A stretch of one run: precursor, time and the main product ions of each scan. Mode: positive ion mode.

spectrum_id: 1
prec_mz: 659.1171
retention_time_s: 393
masses: [90.9761,144.0757,168.0090,197.0426,229.1110,261.0393,281.1370,282.1398,315.1113,335.1443,339.8115,359.3527,361.0606,362.0668,362.2413,363.0570,400.9603,489.2277,503.2520,513.3203,559.1527,659.1223]
heights: [1078,1283,947,1938,1342,933,10000,3733,919,947,977,1137,4285,1647,933,1078,1108,1137,1122,1268,933,2070]

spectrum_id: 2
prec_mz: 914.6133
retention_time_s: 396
masses: [133.0239,136.0026,229.1527,307.2923,314.2108,320.1961,320.2497,321.2012,322.2013,323.1559,338.1994,407.0459,536.0839,578.8921,583.0656,584.1461,662.7303,713.9381,728.4965,799.2211,805.0362,809.2842]
heights: [1138,972,1046,1394,1284,10000,1027,3816,1743,954,917,1027,954,1193,954,936,1101,1412,936,936,991,1156]

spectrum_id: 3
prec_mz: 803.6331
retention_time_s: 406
masses: [115.0345,139.0215,140.0665,220.2700,286.1844,298.3264,310.3102,326.3334,327.0524,327.3351,328.3386,329.3480,351.3285,384.1087,387.0128,449.2740,475.2017,499.2327,499.2838,649.2183,661.0278,686.1373]
heights: [506,685,565,754,526,565,1201,565,595,10000,2233,714,615,496,585,595,774,526,793,595,585,516]

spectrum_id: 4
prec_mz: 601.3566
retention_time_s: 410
masses: [97.0627,123.1208,135.1190,158.0579,169.0438,211.1300,230.0421,246.1469,265.1316,267.1543,267.1942,270.1823,318.9470,357.1877,358.1869,371.1650,411.9027,455.2880,455.3253,455.9915,587.3525,601.3519]
heights: [864,878,1069,893,1801,2605,1142,893,878,937,1083,1302,864,2561,1669,878,937,1230,908,1083,878,10000]

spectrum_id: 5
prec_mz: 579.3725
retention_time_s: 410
masses: [97.0649,101.0592,110.0602,135.1155,147.0813,153.1266,171.1368,200.9241,227.1635,228.1628,241.1141,243.8537,245.1713,255.1730,327.3266,350.9915,352.1395,371.2646,436.9103,448.3867,577.3936,577.5175]
heights: [2090,1152,1270,2090,1113,2480,3848,1113,10000,1250,1426,1133,2031,1250,1133,1172,1113,1172,1113,1211,1113,1699]

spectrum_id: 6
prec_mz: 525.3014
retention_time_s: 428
masses: [85.0426,136.0444,183.0968,183.1299,187.0609,202.1115,209.0862,211.1304,239.0865,251.1553,313.0903,329.1542,330.1650,330.9357,333.9804,360.0573,360.1328,379.2450,380.2455,415.0584,457.5536,525.3008]
heights: [862,848,7559,862,936,1096,906,877,1184,965,848,4795,2266,877,965,965,906,7090,3816,1272,906,10000]

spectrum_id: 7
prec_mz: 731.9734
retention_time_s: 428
masses: [137.0233,271.9837,273.9870,324.0314,324.0755,325.0352,326.0307,342.0383,458.9915,460.0021,460.9923,461.9963]
heights: [544,504,574,10000,1161,2327,955,469,740,548,1030,539]

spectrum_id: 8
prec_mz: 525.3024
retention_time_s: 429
masses: [97.1036,162.0588,169.0444,183.0956,187.0719,190.1694,214.0482,220.1433,242.2787,270.1490,285.0557,295.0770,309.1250,329.1532,330.1558,332.2391,356.2391,357.1896,379.2422,379.3046,380.2478,525.2982]
heights: [767,892,1144,1910,795,892,851,934,1743,963,795,879,1018,4004,1102,809,823,823,6641,906,2245,10000]

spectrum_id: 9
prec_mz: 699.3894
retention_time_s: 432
masses: [84.0810,153.0515,162.0509,211.1253,244.0792,260.1786,262.1769,277.1296,315.1006,316.1029,329.1620,343.2195,344.2291,353.2221,366.9738,407.2726,413.2640,553.3394,554.3306,583.4444,605.4254,699.3925]
heights: [1962,1483,1555,2822,1794,1483,1411,1866,3564,1388,1747,1627,2991,1339,1675,3708,1627,2632,1914,1866,1890,10000]

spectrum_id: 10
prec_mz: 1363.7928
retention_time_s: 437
masses: [171.1461,179.1387,189.1424,239.0859,275.1067,293.1194,373.2898,375.3190,385.2943,386.2984,588.0491,684.3673,685.1337,686.1210,687.3867,688.3928,692.9017,698.9221,699.3905,700.3969,700.4866,701.3943]
heights: [878,1178,769,1382,1142,1046,1707,745,1394,1118,661,878,817,757,10000,4219,697,1142,7476,5493,733,1130]

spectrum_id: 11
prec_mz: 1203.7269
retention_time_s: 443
masses: [129.0580,173.1864,279.1597,359.2805,385.2990,386.2933,498.9611,527.3204,528.3203,529.3270,544.3004,699.3926,700.3962,701.4022,702.3946]
heights: [668,421,410,826,504,504,404,3237,931,726,439,10000,4333,925,574]

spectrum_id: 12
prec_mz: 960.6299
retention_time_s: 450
masses: [361.4322,455.2968,455.3733,456.3012,457.3044,527.3192,528.3234,662.9108,663.1787,665.1787,667.1840,668.1783]
heights: [401,10000,560,3008,616,3687,1973,413,520,543,786,486]

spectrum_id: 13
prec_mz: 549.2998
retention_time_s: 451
masses: [104.9956,151.9693,197.0289,225.0251,233.1112,235.1167,263.1087,275.9733,297.1673,315.1907,341.3340,351.1357,352.1385,364.1660,377.9819,379.1705,380.1705,381.1805,430.2989,457.0824,512.3098,549.2983]
heights: [1666,877,906,804,2896,760,833,950,848,950,877,2383,1272,877,804,10000,1404,848,862,848,804,2515]

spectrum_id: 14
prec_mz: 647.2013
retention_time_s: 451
masses: [161.0987,171.1413,260.1629,368.0229,370.0354,379.1695,381.1771,386.0419,403.0569,404.0483,405.0496,406.0539,407.0788,408.0551,555.1022,556.1050,557.1075,558.1055,559.1085,644.2071,645.2029,647.2048]
heights: [1633,1790,10000,2394,1812,2751,1722,1700,1768,8076,2058,3333,2281,2238,2058,4185,4094,3132,2483,3110,5591,6445]

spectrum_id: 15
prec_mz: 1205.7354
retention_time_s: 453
masses: [189.1454,218.1803,239.0804,363.3240,387.3102,391.2716,422.3684,498.3448,526.7040,527.3193,528.3228,539.3378,541.3318,549.3197,700.8319,701.2793,701.4077,702.4100,703.4075,704.4088,717.3956,723.3895]
heights: [637,701,593,593,604,637,561,561,701,2913,928,626,679,658,658,604,10000,2859,820,874,626,615]

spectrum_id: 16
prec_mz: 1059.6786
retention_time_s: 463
masses: [541.3337,542.3358,543.3340]
heights: [10000,3035,1475]

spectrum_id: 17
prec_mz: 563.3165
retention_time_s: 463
masses: [104.9929,133.0882,149.0427,184.0728,199.1438,211.0860,227.0962,233.1105,248.1323,282.3234,296.1946,335.1679,338.0329,352.2505,379.1699,379.2195,380.1673,380.2072,393.1820,394.1858,442.2984,484.0483]
heights: [1638,1469,1575,1404,1213,1383,1340,1681,1255,1404,1191,1404,1255,1681,10000,1702,2426,1320,7554,3042,1553,1298]

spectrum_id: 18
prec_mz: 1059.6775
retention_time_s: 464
masses: [101.0629,185.1518,189.1446,203.1625,223.9288,278.9764,348.2770,356.2801,379.1766,395.0768,516.1003,541.0610,541.1824,541.3333,542.3413,542.4132,543.3419,563.3107,575.3347,645.0917,773.3965,1015.8582]
heights: [952,1652,804,1503,863,848,833,908,952,1071,1027,789,1027,10000,5000,1250,2053,1637,1637,804,967,848]

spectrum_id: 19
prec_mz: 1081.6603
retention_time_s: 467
masses: [63.9092,122.9748,189.0782,203.1586,299.1166,359.2694,379.1654,393.1862,419.3040,423.2307,541.3380,542.3330,553.3325,554.3304,555.3521,561.3612,563.3152,564.3171,565.3166,569.3266,685.4344,686.4340]
heights: [840,761,3005,880,853,775,1129,932,880,840,1299,997,1116,984,787,1312,10000,3083,2362,1575,984,1050]

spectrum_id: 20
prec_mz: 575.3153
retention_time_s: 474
masses: [67.0685,125.0935,166.0510,187.1411,215.0962,215.1254,232.9905,233.1122,286.0430,306.2791,331.8729,373.0120,379.1670,380.1671,395.2451,405.1866,406.1869,447.2073,469.3262,556.3820,557.4375,575.3152]
heights: [757,677,916,810,903,1355,690,1407,731,903,731,784,10000,2617,717,2045,1328,690,743,717,837,837]

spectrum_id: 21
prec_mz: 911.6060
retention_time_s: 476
masses: [112.0479,245.1522,250.1762,253.1345,293.1812,303.6686,324.0395,429.2021,553.3326,553.4007,554.3375,555.3419,556.3564,557.2922,557.4658,593.1463,684.4043,685.4280,686.4389,748.0170,828.5924,835.7665]
heights: [513,576,549,504,468,540,477,495,10000,1250,3589,1043,836,522,486,495,584,1241,576,558,701,584]

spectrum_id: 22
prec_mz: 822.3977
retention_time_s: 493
masses: [129.0558,163.1466,166.1591,181.1879,288.1956,289.2000,331.1536,332.1564,362.2003,379.1698,390.9502,406.8548,434.2135,483.3193,483.3476,555.3458,577.3333,589.3235,685.4346,686.4305,820.4001,822.3947]
heights: [989,1591,845,888,817,974,945,903,774,831,917,917,831,1160,1031,774,917,1304,2078,1003,1404,10000]

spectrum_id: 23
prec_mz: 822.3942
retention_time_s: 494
masses: [146.1135,221.1533,271.2645,286.1712,289.2058,293.1203,325.1681,340.3101,367.1615,408.9821,433.2855,479.3237,520.0510,559.2892,685.4396,686.4297,704.4158,721.3204,749.5139,790.9323,820.3926,822.3948]
heights: [552,514,523,504,676,723,637,723,542,628,504,523,514,599,923,666,552,523,504,580,1237,10000]

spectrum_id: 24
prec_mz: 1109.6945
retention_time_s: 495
masses: [156.0596,379.1677,385.8448,445.2302,448.3396,449.3757,450.2653,483.5459,552.4931,555.3644,556.3641,573.3244,577.1392,577.2729,577.3298,577.4044,578.3307,579.3405,663.4739,729.4318,804.3619,953.5300]
heights: [829,1117,745,1117,745,1015,762,762,846,2471,914,778,778,745,10000,1354,2639,1252,897,1133,829,762]

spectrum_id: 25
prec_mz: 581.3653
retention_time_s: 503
masses: [84.9255,183.1759,187.0571,201.0088,211.0879,211.1276,212.0925,230.1533,251.0907,258.1599,265.1736,357.1859,358.1896,366.3441,411.2326,433.2854,435.3062,436.3061,443.0935,461.2782,536.2966,581.3632]
heights: [604,690,1064,633,729,1774,681,614,652,776,3125,1744,709,988,1793,690,3528,1505,594,652,719,10000]

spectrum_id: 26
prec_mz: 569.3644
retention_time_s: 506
masses: [81.0682,102.0910,128.1065,169.0446,187.0517,211.0948,225.1476,225.8280,227.1383,263.1473,311.2975,363.1754,368.3537,369.3539,371.2043,385.2163,417.2083,423.3087,424.3105,450.8855,567.2957,569.3640]
heights: [1174,1248,1229,1688,1284,1174,4294,1412,1266,1248,1487,2000,3157,1431,3633,1266,1193,2825,2092,1211,1248,10000]

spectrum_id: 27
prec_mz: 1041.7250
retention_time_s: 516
masses: [198.9533,242.1674,242.9198,267.1223,376.3092,377.3135,379.2081,379.2352,379.2700,381.2820,495.2836,525.7333,603.3580,651.1200,663.4843,685.2480,685.4336,685.5187,686.4329,687.4313,690.4461,737.2755]
heights: [877,1154,984,969,1492,1769,739,1138,1077,800,846,723,769,723,892,862,10000,723,4031,1077,815,1016]

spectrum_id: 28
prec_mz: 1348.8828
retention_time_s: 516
masses: [294.0980,399.0609,485.0334,539.6165,565.6777,603.3384,633.4719,649.4825,663.5693,680.4073,682.6538,685.4333,685.5491,686.4507,686.5216,687.4506,688.4291,689.4384,692.5424,1075.2219,1114.6556,1348.8733]
heights: [540,518,800,540,789,1239,687,766,709,653,563,10000,653,3423,563,1104,642,608,630,563,563,811]

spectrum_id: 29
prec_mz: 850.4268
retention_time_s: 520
masses: [190.1065,354.2612,379.2857,387.0878,422.2833,429.2565,442.2866,551.4986,552.4094,577.8179,640.2347,686.6333,738.4260,747.0511,761.5410,777.6163,793.3331,807.9861,809.0036,847.4177,848.4214,850.4230]
heights: [806,1201,927,1080,995,823,892,823,806,1270,840,927,995,806,909,858,1080,806,823,1063,2333,10000]

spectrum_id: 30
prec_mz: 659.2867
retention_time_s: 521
masses: [129.1053,140.0738,216.9198,292.1479,337.0285,369.9438,383.1423,395.1906,396.2109,405.1801,439.2010,439.9192,450.2318,495.2645,496.2678,551.3261,551.5359,552.3315,555.0851,597.3476,607.3876,659.2870]
heights: [796,886,871,841,1051,796,2343,856,901,841,2238,931,841,10000,811,8647,811,781,856,946,4565,7178]

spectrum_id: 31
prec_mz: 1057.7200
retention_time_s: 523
masses: [391.3250,395.2753,396.2777,397.2838,685.4366,686.4400]
heights: [426,10000,2695,870,3242,983]

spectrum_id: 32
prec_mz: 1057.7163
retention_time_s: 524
masses: [395.2739,396.2796,399.2124,685.4320,686.4353,687.4353]
heights: [10000,2585,442,2394,980,811]

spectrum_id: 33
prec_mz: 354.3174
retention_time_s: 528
masses: [85.0464,87.0267,101.0450,117.0691,145.0653,148.9627,149.0136,159.0907,160.0708,163.9701,172.0735,173.0868,177.0426,187.0952,203.8167,211.0457,222.8327,256.1675,296.1709,297.2152,324.3405,352.2956]
heights: [6899,9155,7466,8872,7744,5776,7466,5635,5352,6338,8311,5210,10000,9155,6196,8730,8594,7324,6055,5068,6055,5913]

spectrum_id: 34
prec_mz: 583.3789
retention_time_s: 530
masses: [84.0848,187.0592,205.1384,239.1607,239.1987,242.2910,279.1924,283.2580,284.3144,308.3146,313.2142,385.2163,397.2240,421.2531,422.2501,437.3248,438.3326,439.3322,448.2711,552.5063,581.3204,583.3814]
heights: [678,1444,657,3643,1871,733,711,1576,820,733,733,2209,667,711,722,4016,1270,963,689,657,678,10000]

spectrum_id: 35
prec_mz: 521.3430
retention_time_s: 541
masses: [74.0052,109.1026,165.0938,183.1038,237.1445,239.0344,243.1381,260.1599,288.1585,307.1841,308.1872,351.2151,361.2315,365.2249,379.2466,465.3386,477.4840,501.4027,518.3519,519.2530,519.3063,521.3417]
heights: [868,1790,1882,908,2469,1175,1322,1014,895,4780,1909,1309,961,934,8423,854,868,881,1095,1002,1589,10000]

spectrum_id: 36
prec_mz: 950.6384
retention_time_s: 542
masses: [286.1792,287.1810,288.1943,289.2000,290.1982]
heights: [7188,1344,10000,2235,648]

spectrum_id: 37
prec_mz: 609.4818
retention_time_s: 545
masses: [148.9361,242.1039,259.1441,265.1767,289.1350,305.1328,327.2256,328.2293,328.2723,329.2355,343.8031,346.0885,371.1646,385.2213,411.2307,463.3446,496.2896,548.3549,607.3801,607.4866]
heights: [464,421,421,755,600,415,10000,1887,421,866,415,421,402,619,464,1268,476,736,588,439]

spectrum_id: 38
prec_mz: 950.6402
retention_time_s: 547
masses: [286.1784,287.1797,288.1941,289.1988,290.2021]
heights: [6089,2329,10000,2402,564]

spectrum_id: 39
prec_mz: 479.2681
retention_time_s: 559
masses: [95.0868,100.0762,124.0930,125.1004,168.0013,209.0750,211.0891,224.0867,233.0728,236.0870,236.7564,241.2124,279.1527,302.2020,310.3391,324.1830,331.1785,339.1559,343.1213,380.1919,448.8365,479.2694]
heights: [869,818,835,1124,920,1193,920,835,801,988,1210,954,869,1073,835,1005,869,1107,1039,954,1073,10000]

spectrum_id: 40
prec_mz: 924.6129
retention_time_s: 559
masses: [258.1488,260.1643,261.1666,922.0057]
heights: [548,10000,1320,1696]

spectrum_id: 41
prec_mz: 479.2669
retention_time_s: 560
masses: [76.1046,83.0835,133.0837,167.0569,190.0296,223.1444,231.0861,235.0984,243.0715,263.1183,277.1270,279.2557,321.1691,347.1764,420.2307,426.2466,432.1317,436.4193,460.3479,477.2411,477.2976,479.2650]
heights: [1317,1317,1342,1106,1506,1388,1224,1271,1342,1129,1224,1247,1129,1482,1082,1200,1317,1271,1271,1200,1294,10000]

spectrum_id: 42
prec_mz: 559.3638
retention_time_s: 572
masses: [81.0736,89.0599,95.0848,109.1027,151.0688,179.1038,195.1776,197.0762,200.8589,236.0961,241.0815,296.1298,297.1364,309.2159,368.3890,473.4920,523.1245,545.2602,545.3669,557.4313,557.4700,559.3627]
heights: [1533,1533,1959,1432,1859,1356,1835,1332,1683,1356,1608,1407,1282,1835,1533,1332,1482,1306,1458,1282,2864,10000]

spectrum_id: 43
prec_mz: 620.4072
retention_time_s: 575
masses: [89.0580,102.0647,117.0912,122.0662,133.0821,135.1025,144.0767,166.0901,188.1026,210.1123,234.1544,254.1384,276.1747,292.7323,316.1619,375.1849,460.9964,556.9737,617.4628,618.0215,618.4685,620.4035]
heights: [1874,1956,1653,1901,2260,1653,2148,1874,1736,1708,1708,2010,1984,1818,1736,1681,1625,1625,2644,1653,1763,10000]

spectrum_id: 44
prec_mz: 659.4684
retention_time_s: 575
masses: [89.0599,132.1017,194.0876,247.1486,383.1369,425.0940,437.1089,439.2040,439.7563,440.2090,447.3466,495.2634,496.2635,524.0479,531.8082,551.3258,551.4215,552.3226,607.3898,648.1860,657.2312,659.4712]
heights: [475,434,489,434,709,461,537,3235,475,537,461,10000,847,461,496,6621,509,454,4790,447,468,1816]

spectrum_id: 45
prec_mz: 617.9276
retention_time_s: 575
masses: [87.0471,89.0624,117.0949,125.1315,130.9322,133.0860,144.0747,166.0868,210.1110,221.1402,221.1740,232.1298,252.1647,263.0441,342.7751,569.3287,577.4160,605.2489,613.3418,614.4290,615.4421,615.5783]
heights: [1753,1534,1255,1255,1653,1096,1514,1713,1135,1534,1235,1116,1135,1255,1176,1195,1475,1295,1753,1195,10000,1713]

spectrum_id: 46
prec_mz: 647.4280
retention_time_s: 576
masses: [132.0995,133.1297,216.1387,232.0876,241.1031,256.1326,273.1932,283.1194,290.2786,298.1654,366.1833,386.8531,459.2665,515.3306,516.3243,517.3449,533.0470,587.4336,643.9167,645.4200,645.4576,647.4310]
heights: [1863,2608,1770,1832,2050,1925,2608,2236,2390,1894,2204,1770,2453,7047,2856,2330,1863,2050,1894,2080,3508,10000]

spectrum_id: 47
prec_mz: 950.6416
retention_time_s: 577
masses: [286.1797,287.1820,288.1950,289.1988]
heights: [6636,1482,10000,2031]

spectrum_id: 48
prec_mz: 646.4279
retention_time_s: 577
masses: [70.9691,91.1090,137.0125,173.1275,234.1497,235.1555,241.1071,249.0965,262.1424,263.1428,280.1533,403.2028,422.1713,459.2654,474.2718,475.2736,534.2956,586.4116,642.4197,642.9387,644.3987,646.4280]
heights: [716,759,814,737,2104,1270,814,727,1204,737,1204,1160,1052,1128,1128,998,1237,1486,825,998,1009,10000]

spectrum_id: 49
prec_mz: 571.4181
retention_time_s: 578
masses: [108.9285,125.0560,149.0914,160.0735,181.0835,213.0027,219.1684,227.1715,260.1635,288.1830,297.1401,343.2173,353.1770,364.2649,377.2327,385.1699,389.2145,513.4041,523.4479,534.3745,569.3223,571.4188]
heights: [1107,1107,1288,1187,1348,1147,1207,1428,1187,1428,1267,1288,1307,1348,1409,1267,1147,1127,1187,1127,1147,10000]

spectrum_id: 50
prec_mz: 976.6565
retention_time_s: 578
masses: [120.0824,205.7682,229.2075,283.8290,310.2833,312.1953,313.1934,314.2105,315.2123,316.2263,373.1895,387.1230,393.1463,685.4394,972.6865,973.6849,974.6812]
heights: [404,466,500,411,411,1138,1069,10000,2646,1885,487,452,411,452,1049,487,569]

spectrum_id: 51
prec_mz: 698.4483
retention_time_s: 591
masses: [87.0429,132.0993,138.0645,145.0882,146.0844,200.1209,203.1285,229.1415,233.1766,255.1532,258.1666,260.1614,320.2178,321.1188,345.2193,362.9298,413.2670,591.3563,593.3884,695.4193,696.4768,698.4456]
heights: [1335,938,1108,923,895,3877,3906,2386,1008,1492,1434,966,1008,952,1335,1094,1661,1094,938,1008,1605,10000]

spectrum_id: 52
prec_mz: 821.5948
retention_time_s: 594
masses: [85.1032,108.0897,133.0874,135.0031,169.0670,186.1190,243.1489,244.9906,276.1218,283.6913,285.8517,288.1942,376.3601,432.1769,433.3555,577.3920,685.4357,736.4978,817.5814,818.6436,819.6475,821.5938]
heights: [1108,894,1471,713,792,1426,803,724,724,837,781,995,883,769,769,746,984,724,803,2229,3076,10000]

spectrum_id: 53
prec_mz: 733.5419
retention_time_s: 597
masses: [101.0568,137.1317,145.0818,157.1190,185.0394,213.1124,222.8175,261.1659,289.1479,289.1918,293.1470,301.0483,314.2028,320.2074,389.1391,491.2605,592.5288,663.4523,698.5703,731.3943,731.5939,733.5384]
heights: [883,682,637,771,704,883,704,659,693,637,626,726,659,737,693,648,782,637,804,659,827,10000]

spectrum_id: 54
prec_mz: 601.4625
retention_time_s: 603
masses: [101.0929,125.1292,134.0969,136.0469,140.1069,176.9844,214.0016,233.1113,237.0868,250.9098,259.1263,260.1359,260.1686,430.2533,431.2360,445.0496,517.4427,598.3931,598.5038,599.4133,599.5189,601.4632]
heights: [469,540,505,478,594,602,664,815,478,469,1798,478,699,540,469,549,478,496,620,620,895,10000]

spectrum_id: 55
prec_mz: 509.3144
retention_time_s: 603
masses: [156.1738,184.8944,201.0815,204.0607,227.1712,249.1841,257.2679,273.2521,284.8174,287.0950,306.3421,312.2961,324.0254,329.1663,366.1868,371.1641,449.9783,469.3439,507.3250,507.4724,507.5003,509.3141]
heights: [1064,1035,945,959,945,854,1110,809,840,809,975,900,840,825,825,2369,884,1154,2324,825,989,10000]

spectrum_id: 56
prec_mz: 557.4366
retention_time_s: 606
masses: [88.0496,93.0699,97.0644,107.0896,126.1006,148.1146,153.1296,165.0868,179.1434,184.8878,252.2309,260.1663,273.1666,331.1710,413.7920,416.3192,515.3285,515.4233,529.4953,554.3543,555.4414,557.4386]
heights: [446,468,439,526,439,395,877,468,490,453,417,424,439,417,592,402,541,475,468,928,643,10000]

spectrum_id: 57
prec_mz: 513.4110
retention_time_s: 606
masses: [76.0109,83.0870,153.0371,181.0751,255.2423,256.2632,283.2694,343.1947,345.1624,353.2624,381.3204,385.1693,396.4121,457.2920,461.3163,473.2625,473.4004,475.4446,476.5592,510.3200,510.8337,513.4108]
heights: [282,354,323,293,277,313,364,298,287,287,344,272,277,436,313,344,298,282,318,595,298,10000]

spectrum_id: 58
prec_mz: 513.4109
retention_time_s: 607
masses: [94.9085,97.0684,121.0995,223.1770,256.2570,283.2651,289.0976,290.1430,291.0749,294.2990,327.3008,341.1577,380.8316,395.3718,413.1495,414.9739,458.2858,469.3613,471.3316,502.2758,510.5052,513.4110]
heights: [258,273,212,242,280,227,212,201,208,227,242,212,216,216,303,246,296,258,220,208,224,10000]

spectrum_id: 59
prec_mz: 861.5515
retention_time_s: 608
masses: [415.1754,416.1734,417.1830,471.2373,472.2453,473.2458,527.2993,528.3007,563.2237,564.2343,565.2309,581.2350,583.2391,619.2864,637.2993,638.3033,675.3488,676.3602,693.3532,731.4062,732.4190,861.5604]
heights: [7734,2693,1617,10000,2168,1301,9648,5078,3867,1256,984,3125,958,2610,1996,1680,1617,1581,1382,1860,1102,1581]

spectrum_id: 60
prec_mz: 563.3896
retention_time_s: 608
masses: [221.0941,232.1298,281.2791,282.2757,309.2754,310.3051,316.3175,327.3404,349.2336,370.2495,375.2473,376.2549,379.2426,386.2861,395.2733,407.2725,450.4128,515.3122,560.4151,561.3264,561.4003,563.3900]
heights: [1013,1086,1271,1105,1013,1473,1013,1105,1510,994,1326,1676,2081,1160,1731,2339,1105,2394,1050,4456,1124,10000]

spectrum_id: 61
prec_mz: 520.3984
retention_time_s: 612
masses: [110.1185,126.1299,146.1041,149.0381,161.1342,189.1650,191.1095,204.1094,210.1201,230.2260,232.1351,236.1271,250.1444,250.1761,251.1717,278.1344,285.2745,296.1486,335.0976,461.3515,518.3622,520.4018]
heights: [1958,2198,2048,1989,2079,1898,3162,2350,2198,1837,1868,1837,10000,1868,1989,3162,1989,3162,1989,1958,1927,5874]

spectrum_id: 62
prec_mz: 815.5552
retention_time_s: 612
masses: [117.0909,157.1021,175.1295,200.1217,215.1404,233.1713,244.1647,258.1687,260.1637,273.1887,291.2194,338.2162,368.2217,737.4978,755.6940,795.8274,811.4487,811.6059,813.0603,813.5587,813.7412,815.5629]
heights: [1442,1487,2140,2634,1689,2568,1554,1847,2297,2365,2388,1418,1418,1464,1418,1373,1442,1532,1373,1824,1621,10000]

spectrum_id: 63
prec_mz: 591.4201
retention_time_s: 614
masses: [165.0551,195.0690,199.1317,211.0618,251.1604,310.3082,327.3372,335.2179,336.2195,363.2497,364.2567,375.2500,419.2331,421.2931,422.2923,531.3697,552.3576,553.3527,588.5316,588.5605,589.5251,591.4230]
heights: [1209,1503,1744,1882,1399,2297,1761,1329,1226,3591,1572,1399,1710,8755,1261,1503,3179,1658,1312,2073,1382,10000]

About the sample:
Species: Pseudomonas aeruginosa
Instrument: maXis
Preparation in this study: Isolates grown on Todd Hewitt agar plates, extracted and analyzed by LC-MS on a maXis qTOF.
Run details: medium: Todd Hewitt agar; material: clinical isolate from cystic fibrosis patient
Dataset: CF Strains Todd Hewitt Agar
Keywords: Cystic fibrosis, bacterial isolates
